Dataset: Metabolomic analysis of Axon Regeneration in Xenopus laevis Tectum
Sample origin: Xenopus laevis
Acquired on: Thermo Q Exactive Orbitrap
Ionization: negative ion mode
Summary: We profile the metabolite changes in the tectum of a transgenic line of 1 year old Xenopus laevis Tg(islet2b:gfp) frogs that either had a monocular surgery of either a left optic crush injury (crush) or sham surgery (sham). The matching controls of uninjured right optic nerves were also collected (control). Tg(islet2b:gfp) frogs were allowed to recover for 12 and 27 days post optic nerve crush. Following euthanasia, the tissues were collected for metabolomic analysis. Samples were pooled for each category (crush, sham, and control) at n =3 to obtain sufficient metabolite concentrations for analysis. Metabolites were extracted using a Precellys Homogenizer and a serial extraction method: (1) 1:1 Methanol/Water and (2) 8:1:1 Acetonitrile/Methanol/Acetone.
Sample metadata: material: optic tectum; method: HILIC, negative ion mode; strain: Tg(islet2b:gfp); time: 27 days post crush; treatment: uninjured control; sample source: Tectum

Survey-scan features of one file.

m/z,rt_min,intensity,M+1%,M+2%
87.716,0.06,6.1e4,-,-
594.323,0.06,6.1e4,-,-
187.860,0.06,5.9e4,-,-
180.878,0.06,5.9e4,-,-
87.715,0.06,4.4e4,-,-
91.876,0.06,4.3e4,-,-
789.453,0.06,3.1e4,-,-
114.989,0.06,3.1e4,-,-
70.605,0.06,2.1e4,-,-
84.989,0.12,2.7e4,-,-
87.715,0.13,3.2e4,-,-
87.714,0.13,3.1e4,-,-
91.876,0.13,3.0e4,-,-
87.717,0.13,2.6e4,-,-
594.323,0.18,5.9e4,-,-
213.982,0.20,1.7e4,-,-
70.611,0.20,9.3e3,-,-
87.719,0.22,1.7e4,-,-
126.935,0.25,2.1e4,-,-
159.994,0.27,1.3e4,-,-
352.073,0.29,5.9e4,-,-
87.717,0.29,1.7e4,-,-
87.718,0.29,1.3e4,-,-
82.953,0.31,6.3e4,-,-
135.019,0.31,6.1e4,-,-
336.078,0.31,5.8e4,-,-
433.236,0.31,5.8e4,-,-
321.103,0.31,5.6e4,-,-
287.078,0.31,5.1e4,-,-
190.004,0.31,5.1e4,-,-
423.208,0.31,5.1e4,-,-
224.077,0.31,4.9e4,-,-
209.061,0.31,4.8e4,-,-
228.994,0.31,4.4e4,-,-
248.961,0.31,4.3e4,-,-
180.878,0.31,4.0e4,-,-
258.985,0.31,3.9e4,-,-
277.131,0.31,3.9e4,-,-
172.093,0.31,3.8e4,-,-
174.088,0.31,3.8e4,-,-
121.003,0.31,3.7e4,-,-
241.758,0.31,3.6e4,-,-
252.109,0.31,3.5e4,-,-
123.901,0.31,3.5e4,-,-
172.064,0.31,3.5e4,-,-
311.169,0.31,3.4e4,-,-
176.817,0.31,3.2e4,-,-
418.081,0.31,3.0e4,-,-
238.093,0.31,3.0e4,-,-
182.988,0.31,2.9e4,-,-
595.326,0.31,2.9e4,-,-
287.152,0.31,2.8e4,-,-
405.205,0.31,2.7e4,-,-
117.018,0.31,2.6e4,-,-
117.020,0.31,2.6e4,-,-
419.221,0.31,2.5e4,-,-
325.185,0.31,2.5e4,-,-
259.001,0.31,2.5e4,-,-
484.265,0.31,2.1e4,-,-
368.084,0.31,1.9e4,-,-
339.200,0.31,1.8e4,-,-
220.098,0.31,1.8e4,-,-
87.720,0.31,1.5e4,-,-
144.894,0.31,1.5e4,-,-
265.148,0.31,1.5e4,-,-
243.755,0.31,1.5e4,-,-
498.280,0.31,1.5e4,-,-
128.932,0.31,1.3e4,-,-
208.987,0.31,1.1e4,-,-
789.417,0.36,8.7e3,-,-
140.004,0.36,5.7e3,-,-
138.005,0.38,5.5e4,-,-
112.987,0.38,2.0e4,-,-
262.976,0.38,1.2e4,-,-
208.070,0.38,6.7e3,-,-
518.075,0.41,6.5e3,-,-
288.088,0.41,6.5e3,-,-
223.002,0.41,6.4e3,-,-
512.296,0.41,5.8e3,-,-
105.959,0.43,5.1e4,-,-
156.056,0.43,3.6e4,-,-
159.869,0.43,2.7e4,-,-
484.264,0.43,1.3e4,-,-
353.076,0.43,1.1e4,-,-
409.191,0.43,1.1e4,-,-
131.035,0.43,1.0e4,-,-
144.976,0.43,8.3e3,-,-
138.019,0.43,8.0e3,-,-
126.904,0.43,7.3e3,-,-
245.989,0.43,7.1e3,-,-
233.112,0.43,6.5e3,-,-
345.983,0.43,6.2e3,-,-
121.912,0.43,6.2e3,-,-
230.986,0.43,4.9e3,-,-
346.187,0.45,1.7e4,-,-
224.983,0.45,1.7e4,-,-
789.440,0.45,1.6e4,-,-
91.876,0.45,9.3e3,-,-
87.719,0.45,7.3e3,-,-
261.144,0.45,7.1e3,-,-
